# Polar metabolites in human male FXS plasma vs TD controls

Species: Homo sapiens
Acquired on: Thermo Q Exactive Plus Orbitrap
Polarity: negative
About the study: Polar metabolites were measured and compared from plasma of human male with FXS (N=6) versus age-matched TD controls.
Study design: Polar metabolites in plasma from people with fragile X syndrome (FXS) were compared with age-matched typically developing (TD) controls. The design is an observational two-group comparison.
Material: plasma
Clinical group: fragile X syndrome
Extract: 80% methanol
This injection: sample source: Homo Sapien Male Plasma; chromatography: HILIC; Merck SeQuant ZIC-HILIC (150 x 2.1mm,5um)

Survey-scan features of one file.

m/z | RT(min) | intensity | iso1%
101.059 | 8.61 | 2.0e5 | -
662.075 | 8.61 | 4.5e5 | -
301.035 | 8.61 | 3.7e5 | -
261.073 | 8.61 | 3.6e5 | -
315.058 | 8.61 | 3.5e5 | -
627.114 | 8.61 | 2.1e5 | -
279.233 | 8.61 | 1.9e5 | -
239.035 | 8.61 | 1.6e5 | -
226.974 | 8.61 | 8.0e4 | -
476.084 | 8.63 | 5.7e5 | -
77.297 | 8.63 | 8.2e4 | -
329.093 | 8.64 | 2.9e5 | -
291.135 | 8.64 | 2.7e5 | -
291.247 | 8.64 | 2.3e5 | -
333.040 | 8.65 | 2.6e5 | -
151.062 | 8.65 | 1.8e5 | -
329.080 | 8.65 | 1.1e5 | -
240.042 | 8.65 | 9.6e4 | -
351.050 | 8.66 | 7.0e5 | -
291.125 | 8.66 | 1.4e5 | -
127.050 | 8.68 | 1.7e5 | -
291.115 | 8.68 | 2.5e5 | -
291.130 | 8.68 | 2.3e5 | -
91.029 | 8.70 | 5.9e5 | -
88.039 | 8.70 | 5.8e5 | -
102.055 | 8.70 | 4.4e5 | -
133.050 | 8.70 | 3.6e5 | -
291.120 | 8.70 | 2.1e5 | -
266.089 | 8.70 | 1.3e5 | -
135.970 | 8.70 | 9.5e4 | -
96.976 | 8.73 | 8.8e5 | -
94.982 | 8.73 | 4.7e5 | -
119.034 | 8.73 | 2.1e5 | -
86.023 | 8.73 | 1.8e5 | -
683.034 | 8.73 | 1.2e5 | -
127.039 | 8.73 | 1.2e5 | -
137.023 | 8.75 | 9.0e4 | -
504.126 | 8.75 | 2.4e5 | -
645.079 | 8.78 | 7.4e5 | 25
603.260 | 8.78 | 9.6e4 | -
617.276 | 8.78 | 9.2e4 | -
674.037 | 8.78 | 7.5e4 | -
74.992 | 8.80 | 1.6e5 | -
291.136 | 8.80 | 1.5e5 | -
174.088 | 8.82 | 6.4e5 | -
356.992 | 8.82 | 4.3e5 | -
121.051 | 8.82 | 3.9e5 | -
607.133 | 8.82 | 2.4e5 | -
175.994 | 8.82 | 2.1e5 | -
94.976 | 8.82 | 1.8e5 | -
176.992 | 8.82 | 1.3e5 | -
140.034 | 8.82 | 8.6e4 | -
315.100 | 8.82 | 7.2e4 | -
271.052 | 8.82 | 1.0e5 | -
314.861 | 8.82 | 7.4e4 | -
86.023 | 8.84 | 1.6e5 | -
136.042 | 8.84 | 1.5e5 | -
78.760 | 8.84 | 1.0e5 | -
201.088 | 8.84 | 9.9e4 | -
91.029 | 8.87 | 4.6e5 | -
148.050 | 8.87 | 4.0e5 | -
133.051 | 8.87 | 3.8e5 | -
99.044 | 8.87 | 8.3e4 | -
123.019 | 8.87 | 7.6e4 | -
173.008 | 8.89 | 4.0e5 | -
224.023 | 8.89 | 3.6e5 | -
95.009 | 8.89 | 7.6e4 | -
144.066 | 8.89 | 7.3e4 | -
142.040 | 8.89 | 7.1e4 | -
678.040 | 8.90 | 1.1e5 | -
139.006 | 8.91 | 1.6e5 | -
120.995 | 8.91 | 1.3e5 | -
290.928 | 8.91 | 9.4e4 | -
94.950 | 8.91 | 8.5e4 | -
143.070 | 8.91 | 7.0e4 | -
122.035 | 8.94 | 8.8e5 | -
92.024 | 8.94 | 6.5e5 | -
136.050 | 8.94 | 6.4e5 | -
133.051 | 8.94 | 6.3e5 | -
82.040 | 8.94 | 5.3e5 | -
108.019 | 8.94 | 5.1e5 | -
124.050 | 8.94 | 4.4e5 | -
97.039 | 8.94 | 2.5e5 | -
173.082 | 8.94 | 2.5e5 | -
108.038 | 8.94 | 2.1e5 | -
119.024 | 8.94 | 2.1e5 | -
173.496 | 8.94 | 1.7e5 | -
146.054 | 8.94 | 1.6e5 | -
204.088 | 8.94 | 1.4e5 | -
161.082 | 8.94 | 1.3e5 | -
228.088 | 8.94 | 1.2e5 | -
132.019 | 8.94 | 1.2e5 | -
230.104 | 8.94 | 1.2e5 | -
229.084 | 8.94 | 1.1e5 | -
157.061 | 8.94 | 9.2e4 | -
189.040 | 8.94 | 8.9e4 | -
244.083 | 8.94 | 8.6e4 | -
162.030 | 8.94 | 8.2e4 | -
232.084 | 8.94 | 7.8e4 | -
149.035 | 8.94 | 7.8e4 | -
